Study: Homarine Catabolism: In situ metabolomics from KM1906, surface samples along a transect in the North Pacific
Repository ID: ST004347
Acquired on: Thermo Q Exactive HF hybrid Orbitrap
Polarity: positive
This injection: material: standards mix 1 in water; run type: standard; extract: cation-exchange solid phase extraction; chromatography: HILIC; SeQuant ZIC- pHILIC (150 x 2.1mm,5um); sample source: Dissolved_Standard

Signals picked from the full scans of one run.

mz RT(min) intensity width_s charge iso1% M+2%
247.073 7.04 7.4e4 30 - - -
184.714 7.04 6.2e4 22 - - -
60.058 7.04 6.2e4 11 - - -
97.065 7.04 5.1e4 27 - - -
123.056 7.04 4.3e4 18 - - -
183.102 7.04 4.1e4 9 - - -
99.092 7.04 3.3e4 6 - - -
417.134 7.06 9.3e4 17 - - -
115.095 7.06 4.7e4 19 - - -
162.009 7.06 3.8e4 8 - - -
316.162 7.07 9.2e4 31 - - -
335.111 7.07 8.2e4 19 - - -
198.185 7.07 6.6e4 27 - - -
371.327 7.07 6.3e4 20 - - -
227.287 7.07 5.7e4 13 - - -
195.123 7.07 5.6e4 7 - - -
382.083 7.07 4.8e4 21 - - -
298.097 7.07 4.6e4 12 - - -
227.183 7.07 4.3e4 9 - - -
185.117 7.07 4.0e4 7 - - -
188.128 7.07 3.8e4 12 - - -
122.060 7.07 3.8e4 6 - - -
454.373 7.07 3.7e4 6 - - -
227.201 7.07 3.7e4 14 - - -
141.139 7.07 3.2e4 4 - - -
299.258 7.09 5.7e4 14 - - -
67.042 7.09 4.6e4 17 - - -
131.163 7.09 4.4e4 6 - - -
96.056 7.09 4.0e4 11 - - -
230.175 7.09 3.8e4 6 - - -
317.154 7.11 5.0e4 5 - - -
151.097 7.11 3.5e4 10 - - -
194.022 7.12 7.8e4 22 - - -
89.060 7.12 4.1e4 11 - - -
384.403 7.12 4.0e4 5 - - -
157.086 7.12 3.7e4 7 - - -
169.122 7.12 3.4e4 11 - - -
140.107 7.12 3.4e4 9 - - -
127.076 7.12 2.8e4 7 - - -
123.941 7.12 2.7e4 6 - - -
167.154 7.13 9.1e4 50 - - -
84.045 7.13 7.3e4 55 - - -
223.023 7.13 5.5e4 18 - - -
233.158 7.13 3.9e4 5 - - -
110.072 7.13 3.6e4 9 - - -
127.087 7.13 3.6e4 9 - - -
187.145 7.13 3.1e4 5 - - -
115.076 7.13 3.1e4 5 - - -
165.991 7.13 3.0e4 8 - - -
151.058 7.15 5.6e4 9 - - -
123.964 7.15 4.8e4 23 - - -
209.154 7.15 4.5e4 9 - - -
314.147 7.15 4.4e4 5 - - -
145.979 7.15 4.4e4 13 - - -
292.014 7.15 3.9e4 9 - - -
370.234 7.15 3.4e4 9 - - -
126.066 7.15 3.1e4 8 - - -
213.148 7.15 3.0e4 21 - - -
162.113 7.15 2.9e4 4 - - -
200.122 7.16 1.0e5 21 - - -
69.071 7.16 8.3e4 21 - - -
171.102 7.16 4.4e4 9 - - -
193.095 7.16 3.9e4 5 - - -
139.112 7.16 3.6e4 6 - - -
114.055 7.16 3.6e4 18 - - -
133.099 7.18 3.7e4 9 - - -
130.087 7.19 1.1e5 25 - - -
74.061 7.19 7.8e4 29 - - -
91.051 7.19 4.6e4 20 - - -
91.042 7.19 4.4e4 4 - - -
241.155 7.21 1.2e5 79 - - -
226.054 7.21 3.6e4 20 - - -
141.139 7.21 3.2e4 4 - - -
160.092 7.22 3.8e4 8 - - -
392.288 7.24 7.9e4 48 - - -
229.073 7.24 5.7e4 5 - - -
178.123 7.24 4.6e4 20 - - -
131.118 7.24 4.0e4 5 - - -
73.066 7.24 3.3e4 14 - - -
87.056 7.25 7.0e4 26 - - -
64.017 7.25 6.5e4 28 - - -
105.045 7.25 6.0e4 30 - - -
233.112 7.25 5.6e4 15 - - -
61.049 7.25 5.3e4 15 - - -
172.097 7.27 6.8e4 16 - - -
212.165 7.27 6.1e4 82 - - -
708.513 7.27 5.4e4 8 - - -
118.420 7.27 5.3e4 5 - - -
193.155 7.27 4.2e4 9 - - -
173.129 7.28 8.7e4 23 - - -
329.280 7.28 7.3e4 43 - - -
189.114 7.28 6.0e4 21 - - -
111.056 7.28 5.8e4 38 - - -
109.076 7.28 3.5e4 11 - - -
217.107 7.30 8.1e4 11 - - -
166.050 7.30 6.5e4 26 - - -
191.111 7.31 7.4e4 37 - - -
144.077 7.31 5.7e4 17 - - -
95.019 7.31 5.5e4 12 - - -
130.967 7.34 6.4e4 32 - - -
229.199 7.34 6.4e4 46 - - -
186.953 7.34 6.2e4 32 - - -
236.074 7.34 5.8e4 6 - - -
341.104 7.36 1.2e5 23 - - -
261.121 7.36 8.1e4 16 - - -
252.144 7.36 8.0e4 44 - - -
167.107 7.36 6.6e4 18 - - -
147.081 7.36 5.6e4 16 - - -
182.191 7.36 5.1e4 6 - - -
125.096 7.36 4.5e4 7 - - -
324.077 7.38 7.6e4 10 - - -
99.056 7.38 6.9e4 33 - - -
312.041 7.38 4.5e4 10 - - -
388.212 7.38 4.3e4 5 - - -
256.264 7.39 9.8e4 8 - - -
190.957 7.39 9.3e4 40 - - -
106.050 7.41 8.0e4 34 - - -
199.169 7.42 7.1e4 17 - - -
60.058 7.42 6.6e4 10 - - -
124.003 7.42 4.9e4 12 - - -
118.420 7.44 1.0e5 9 - - -
290.269 7.44 7.9e4 30 - - -
117.754 7.45 1.2e5 18 - - -
91.030 7.45 1.1e5 95 - - -
118.154 7.45 6.8e4 14 - - -
215.088 7.47 6.3e4 55 - - -
191.111 7.48 8.9e4 36 - - -
230.248 7.50 8.7e4 24 - - -
272.970 7.50 7.8e4 18 - - -
103.087 7.50 6.2e4 65 - - -
89.072 7.51 7.2e4 48 - - -
85.077 7.51 6.3e4 40 - - -
143.154 7.51 5.2e4 50 - - -
118.181 7.51 5.0e4 9 - - -
130.050 7.53 8.2e4 14 - - -
178.123 7.53 4.7e4 18 - - -
180.159 7.54 7.4e4 19 - - -
194.997 7.54 6.4e4 17 - - -
174.113 7.54 5.4e4 27 - - -
77.039 7.54 4.5e4 9 - - -
188.958 7.56 1.1e5 12 - - -
208.935 7.56 6.9e4 6 - - -
289.249 7.56 6.7e4 14 - - -
131.082 7.56 6.4e4 8 - - -
60.057 7.56 5.9e4 10 - - -
96.045 7.57 9.7e4 8 - - -
343.154 7.57 8.7e4 12 - - -
140.143 7.57 5.5e4 16 - - -
107.071 7.57 5.5e4 16 - - -
111.056 7.57 5.2e4 4 - - -
112.062 7.59 8.8e4 11 - - -
309.041 7.61 1.1e5 113 - - -
358.202 7.61 6.8e4 17 - - -
66.035 7.61 4.9e4 9 - - -
340.268 7.62 6.2e4 13 - - -
225.073 7.62 6.0e4 17 - - -
214.984 7.62 6.0e4 20 - - -
324.077 7.62 4.8e4 43 - - -
188.128 7.62 4.0e4 23 - - -
436.343 7.65 6.2e4 7 - - -
87.092 7.65 5.5e4 43 - - -
145.979 7.65 5.0e4 7 - - -
227.212 7.65 4.8e4 26 - - -
91.042 7.65 4.1e4 11 - - -
273.127 7.65 3.9e4 10 - - -
167.070 7.65 2.7e4 20 - - -
189.087 7.67 1.0e5 26 - - -
234.918 7.67 6.4e4 34 - - -
680.481 7.67 4.2e4 6 - - -
60.082 7.67 4.1e4 12 - - -
268.128 7.68 6.6e4 20 - - -
115.095 7.68 4.8e4 16 - - -
227.175 7.68 4.7e4 10 - - -
356.280 7.68 4.0e4 6 - - -
140.107 7.68 3.5e4 29 - - -
164.092 7.68 3.3e4 25 - - -
142.086 7.68 3.2e4 8 - - -
153.128 7.68 3.0e4 26 - - -
131.118 7.68 2.7e4 19 - - -
236.917 7.70 4.7e4 7 - - -
200.968 7.70 4.1e4 26 - - -
141.091 7.70 3.7e4 31 - - -
388.212 7.70 3.6e4 26 - - -
181.159 7.70 3.1e4 27 - - -
258.206 7.70 2.8e4 6 - - -
73.066 7.70 2.6e4 23 - - -
147.077 7.71 4.4e4 28 - - -
93.070 7.71 4.2e4 6 - - -
158.986 7.71 3.4e4 23 - - -
144.066 7.73 5.3e4 19 - - -
142.098 7.73 3.4e4 10 - - -
183.102 7.73 3.0e4 27 - - -
256.227 7.73 2.9e4 5 - - -
195.138 7.73 2.7e4 31 - - -
248.150 7.74 3.9e4 7 - - -
98.061 7.74 3.9e4 37 - - -
251.223 7.74 3.3e4 10 - - -
493.328 7.74 2.7e4 4 - - -
220.118 7.74 2.4e4 15 - - -
235.101 7.76 4.9e4 15 - - -
